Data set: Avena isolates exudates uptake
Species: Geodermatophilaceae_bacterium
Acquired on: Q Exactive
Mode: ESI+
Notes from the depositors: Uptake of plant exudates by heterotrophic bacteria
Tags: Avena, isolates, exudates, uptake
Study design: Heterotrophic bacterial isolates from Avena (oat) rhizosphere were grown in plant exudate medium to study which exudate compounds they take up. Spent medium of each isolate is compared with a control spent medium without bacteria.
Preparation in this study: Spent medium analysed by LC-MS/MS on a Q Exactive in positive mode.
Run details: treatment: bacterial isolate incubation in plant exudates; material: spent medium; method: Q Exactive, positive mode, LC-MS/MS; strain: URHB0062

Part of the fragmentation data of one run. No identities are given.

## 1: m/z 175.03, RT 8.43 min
88.0224,0.03 98.9849,0.24 115.9546,0.02 128.1013,0.02 129.0220,0.24
129.1052,0.38 151.1736,0.02 156.0655,0.09 156.0772,0.04 157.0167,0.64
160.9917,0.02 175.0274,1.00

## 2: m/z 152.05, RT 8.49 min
58.0661,0.11 59.0741,0.16 134.0604,0.08 152.0477,1.00

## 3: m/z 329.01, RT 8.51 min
98.9849,1.00 104.9931,0.19 146.9911,0.03 165.0133,0.03 174.9926,0.35
176.9896,0.12 246.8432,0.03 247.0046,0.15 252.9966,0.13

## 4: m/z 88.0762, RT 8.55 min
70.0661,0.28 72.0453,0.03 72.0818,0.21 88.0766,1.00

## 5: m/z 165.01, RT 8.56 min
62.9828,0.07 101.0090,0.06 119.0195,0.39 124.0245,0.08 137.0300,0.10
142.0354,1.00 143.0365,0.06 160.0460,0.21 165.0139,0.15

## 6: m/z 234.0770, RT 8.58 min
88.0221,0.02 88.0768,0.02 112.0740,0.22 144.9935,1.00 179.1068,0.03
234.0769,1.00

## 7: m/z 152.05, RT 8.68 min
58.0662,0.11 59.0740,0.13 86.8654,0.02 89.0603,0.03 119.0488,0.02
134.0601,0.07 152.0476,1.00

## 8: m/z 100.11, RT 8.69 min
53.8918,0.02 55.0553,0.36 56.9659,0.37 58.0299,0.04 59.0615,0.73
60.0455,0.02 69.0344,0.04 71.9530,0.17 72.0816,0.02 83.0864,1.00
84.0896,0.02 100.1129,0.34

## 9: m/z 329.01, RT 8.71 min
94.0152,0.03 98.9850,1.00 104.9933,0.24 174.9929,0.35 176.9895,0.14
247.0044,0.27 251.0017,0.05 252.9973,0.07

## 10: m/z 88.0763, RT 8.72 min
68.0505,0.01 70.0661,0.29 72.0453,0.04 72.0818,0.21 88.0766,1.00

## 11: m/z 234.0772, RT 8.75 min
112.0741,0.26 144.9936,0.88 212.8748,0.02 234.0778,1.00

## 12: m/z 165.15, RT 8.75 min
62.9830,0.03 88.1068,0.47 101.0094,0.05 119.0196,0.35 120.0207,0.05
120.1026,0.06 124.0250,0.09 137.0300,0.11 142.0356,1.00 143.0367,0.12
148.1276,0.43 160.0461,0.17 161.0475,0.03

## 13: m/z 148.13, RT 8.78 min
65.0396,0.10 88.0766,0.02 88.1068,1.00 93.0344,0.04 121.0290,0.64
148.1273,0.69

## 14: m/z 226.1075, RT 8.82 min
60.0455,1.00 62.9827,0.03 69.9679,0.02 74.0605,0.03 90.0558,0.11
114.9622,0.04 116.9379,0.02 137.0302,0.02 160.9872,0.02 184.8924,0.03
190.0871,0.03 203.9346,0.03 209.1248,0.02 226.1092,0.28

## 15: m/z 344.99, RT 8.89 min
104.9931,0.67 148.9130,0.02 217.1323,0.02 262.9827,1.00 263.9848,0.03
344.9854,0.14

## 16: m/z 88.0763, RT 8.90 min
70.0662,0.27 72.0455,0.03 72.0818,0.19 88.0766,1.00

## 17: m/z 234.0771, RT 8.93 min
88.0224,0.02 111.1126,0.02 112.0742,0.19 144.9935,0.86 145.9974,0.02
193.1317,0.02 212.8727,0.02 234.0777,1.00

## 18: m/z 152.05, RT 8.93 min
58.0663,0.13 59.0741,0.15 89.0608,0.02 134.0602,0.03 152.0478,1.00

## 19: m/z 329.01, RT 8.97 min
66.9832,0.02 98.9850,1.00 104.9931,0.15 174.9928,0.31 175.0972,0.03
176.9903,0.12 201.1720,0.05 212.8732,0.02 247.0048,0.06 251.0011,0.03
252.9978,0.05

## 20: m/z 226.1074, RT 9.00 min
56.0506,0.03 60.0455,1.00 72.0452,0.03 74.0609,0.02 90.0558,0.24
107.0502,0.04 114.9623,0.08 147.0446,0.03 209.1294,0.08 226.1085,0.28

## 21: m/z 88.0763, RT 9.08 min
70.0661,0.30 71.0694,0.01 72.0454,0.04 72.0817,0.22 88.0765,1.00

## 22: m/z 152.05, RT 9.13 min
58.0661,0.14 59.0741,0.14 134.0605,0.08 152.0477,1.00

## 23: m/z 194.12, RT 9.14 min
58.0662,0.05 62.0687,0.02 89.0605,0.20 133.0861,0.05 135.0444,0.20
149.0602,0.07 194.1183,1.00

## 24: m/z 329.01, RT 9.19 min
71.9482,0.03 73.9361,0.02 98.9849,1.00 104.9931,0.14 106.9428,0.03
114.8436,0.03 166.0727,0.04 174.9928,0.36 176.9900,0.19 223.0192,0.03
247.0047,0.12 252.9984,0.06 299.7374,0.03 329.0052,0.03

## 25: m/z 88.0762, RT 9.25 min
70.0661,0.27 71.0694,0.01 72.0454,0.04 72.0818,0.21 88.0765,1.00

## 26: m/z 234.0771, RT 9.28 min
112.0739,0.20 144.9934,0.77 234.0775,1.00

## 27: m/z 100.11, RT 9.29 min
55.0553,0.38 56.9658,0.53 58.0296,0.04 58.9620,0.03 59.0614,1.00
71.9528,0.29 83.0864,1.00 100.1129,0.37

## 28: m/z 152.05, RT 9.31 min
50.0584,0.01 58.0662,0.15 59.0739,0.17 134.0605,0.07 152.0477,1.00

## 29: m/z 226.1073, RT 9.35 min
60.0455,1.00 90.0557,0.16 107.0497,0.04 114.9619,0.08 149.0355,0.02
212.8763,0.02 226.1085,0.32

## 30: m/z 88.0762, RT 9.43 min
70.0661,0.29 72.0454,0.04 72.0817,0.16 88.0765,1.00
